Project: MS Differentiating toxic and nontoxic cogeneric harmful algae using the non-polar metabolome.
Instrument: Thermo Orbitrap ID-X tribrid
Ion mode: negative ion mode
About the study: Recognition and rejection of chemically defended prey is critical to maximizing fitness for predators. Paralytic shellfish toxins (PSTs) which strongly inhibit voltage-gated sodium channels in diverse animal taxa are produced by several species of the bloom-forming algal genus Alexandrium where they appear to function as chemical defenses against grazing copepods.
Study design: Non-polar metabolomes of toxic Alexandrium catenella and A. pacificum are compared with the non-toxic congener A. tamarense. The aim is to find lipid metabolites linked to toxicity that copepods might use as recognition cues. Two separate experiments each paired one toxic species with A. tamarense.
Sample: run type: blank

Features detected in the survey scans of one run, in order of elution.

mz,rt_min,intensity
401.005,11.71,6.0e4
533.006,11.71,5.8e4
549.018,11.71,5.8e4
264.991,11.71,5.8e4
307.002,11.71,5.7e4
269.002,11.71,5.6e4
729.055,11.71,5.6e4
418.996,11.71,5.5e4
581.022,11.71,5.5e4
547.022,11.71,5.5e4
715.039,11.71,5.5e4
333.018,11.71,5.4e4
611.033,11.71,5.2e4
369.035,11.71,5.2e4
563.032,11.71,5.1e4
513.036,11.71,5.0e4
531.027,11.71,5.0e4
485.025,11.71,4.9e4
707.051,11.71,4.8e4
271.002,11.71,4.8e4
775.039,11.71,4.7e4
286.993,11.71,4.7e4
399.026,11.71,4.7e4
316.986,11.71,4.7e4
306.999,11.71,4.6e4
693.035,11.71,4.5e4
284.997,11.71,4.5e4
517.011,11.71,4.3e4
575.051,11.71,4.2e4
789.055,11.71,4.1e4
389.005,11.71,4.1e4
358.994,11.71,1.0e5
300.992,11.71,1.0e5
226.995,11.71,1.0e5
351.008,11.71,9.9e4
519.027,11.71,9.8e4
315.007,11.71,9.5e4
601.029,11.71,9.4e4
447.027,11.71,9.2e4
194.989,11.71,8.9e4
440.998,11.71,8.5e4
587.013,11.71,8.2e4
254.987,11.71,8.0e4
629.024,11.71,7.7e4
433.012,11.71,7.4e4
565.047,11.71,7.4e4
651.026,11.71,7.3e4
386.989,11.71,7.2e4
579.027,11.71,7.1e4
305.023,11.71,7.0e4
490.995,11.71,7.0e4
245.003,11.71,6.9e4
829.049,11.71,6.6e4
233.005,11.71,6.5e4
533.043,11.71,6.4e4
348.992,11.71,6.4e4
368.999,11.71,6.4e4
529.031,11.71,6.2e4
481.030,11.71,6.1e4
643.039,11.71,6.1e4
605.004,11.71,6.0e4
559.020,11.71,6.0e4
765.036,11.71,6.0e4
499.020,11.71,6.0e4
236.996,11.71,6.0e4
615.008,11.71,5.9e4
463.002,11.71,5.9e4
709.047,11.71,5.9e4
679.020,11.71,5.8e4
555.006,11.71,5.6e4
523.002,11.71,5.6e4
669.017,11.71,5.6e4
645.035,11.71,5.5e4
743.033,11.71,5.5e4
383.014,11.71,5.5e4
415.021,11.71,5.4e4
266.987,11.71,5.4e4
527.016,11.71,5.4e4
248.996,11.71,5.4e4
247.000,11.71,5.3e4
567.007,11.71,5.0e4
659.050,11.71,5.0e4
599.013,11.71,5.0e4
501.000,11.71,4.9e4
445.012,11.71,4.8e4
408.991,11.71,4.7e4
347.013,11.71,4.6e4
380.999,11.71,4.6e4
305.003,11.71,4.5e4
363.007,11.71,4.5e4
751.020,11.71,4.5e4
637.010,11.71,4.5e4
230.989,11.71,4.4e4
793.030,11.71,4.4e4
545.043,11.71,4.4e4
553.013,11.71,4.3e4
453.018,11.71,4.3e4
632.998,11.71,4.3e4
301.012,11.71,4.2e4
321.017,11.71,4.2e4
468.993,11.71,4.2e4
1258.745,11.71,4.2e4
677.041,11.71,4.1e4
395.015,11.71,4.1e4
753.852,11.72,1.1e5
787.846,11.72,1.1e5
963.331,11.72,6.6e4
280.986,11.72,6.5e4
317.003,11.72,4.2e4
957.815,11.73,9.5e4
1093.790,11.73,7.4e4
691.380,11.73,7.2e4
895.343,11.73,6.7e4
651.871,11.73,6.4e4
944.809,11.73,6.4e4
759.368,11.73,6.3e4
1235.281,11.73,5.3e4
854.831,11.73,5.2e4
868.835,11.73,4.4e4
262.995,11.73,4.4e4
471.009,11.73,4.2e4
1404.748,11.74,1.0e5
923.821,11.74,1.0e5
1025.802,11.74,9.2e4
991.808,11.74,7.7e4
1065.312,11.74,7.4e4
1161.778,11.74,5.8e4
834.841,11.74,5.5e4
1439.242,11.74,4.6e4
1140.786,11.74,4.3e4
1234.779,11.75,1.0e5
889.827,11.75,1.0e5
855.833,11.75,8.6e4
1201.288,11.75,8.4e4
808.834,11.75,7.5e4
1127.784,11.75,6.4e4
1167.294,11.75,6.0e4
1263.758,11.75,5.5e4
1378.741,11.75,5.1e4
514.894,11.75,4.3e4
339.008,11.75,4.3e4
1405.250,11.75,4.3e4
188.998,11.75,4.2e4
319.001,11.75,4.0e4
1302.766,11.76,1.1e5
793.362,11.76,1.1e5
1336.760,11.76,9.8e4
1195.771,11.76,9.6e4
672.859,11.76,9.3e4
861.349,11.76,9.3e4
1472.735,11.76,8.7e4
604.871,11.76,8.6e4
997.325,11.76,8.2e4
1370.753,11.76,7.7e4
1540.724,11.76,7.2e4
876.822,11.76,7.0e4
725.374,11.76,7.0e4
356.998,11.76,4.9e4
1303.268,11.76,4.8e4
1038.804,11.76,4.8e4
1208.773,11.76,4.5e4
657.387,11.76,4.5e4
1269.275,11.76,4.3e4
740.846,11.77,8.2e4
1059.796,11.77,6.9e4
1099.306,11.77,5.9e4
650.868,11.77,4.5e4
1438.742,11.77,4.5e4
1004.810,11.77,4.5e4
732.859,11.77,4.3e4
378.918,11.77,4.1e4
536.885,11.78,7.4e4
468.897,11.78,5.9e4
1133.300,11.78,5.5e4
582.880,11.78,4.5e4
397.889,11.82,5.2e4
866.804,11.83,9.4e4
934.792,11.83,9.0e4
1002.779,11.83,5.9e4
594.854,11.84,1.1e5
662.841,11.84,9.8e4
526.868,11.84,9.1e4
730.829,11.84,9.1e4
798.817,11.84,8.3e4
390.892,11.84,9.7e4
458.880,11.84,9.2e4
394.891,11.84,5.4e4
736.786,11.84,4.9e4
254.917,11.85,8.9e4
322.904,11.85,7.4e4
186.929,11.85,4.1e4
464.836,11.86,4.8e4
396.848,11.86,4.2e4
260.874,11.87,5.1e4
328.861,11.87,4.1e4
215.869,11.93,4.6e4
217.866,11.94,6.1e4
349.944,11.94,5.9e4
351.941,11.94,4.5e4
164.836,11.95,1.1e5
221.843,11.95,9.0e4
297.869,11.95,7.8e4
341.913,11.95,7.5e4
259.817,11.95,7.3e4
299.866,11.95,6.6e4
339.916,11.95,6.3e4
209.834,11.95,4.9e4
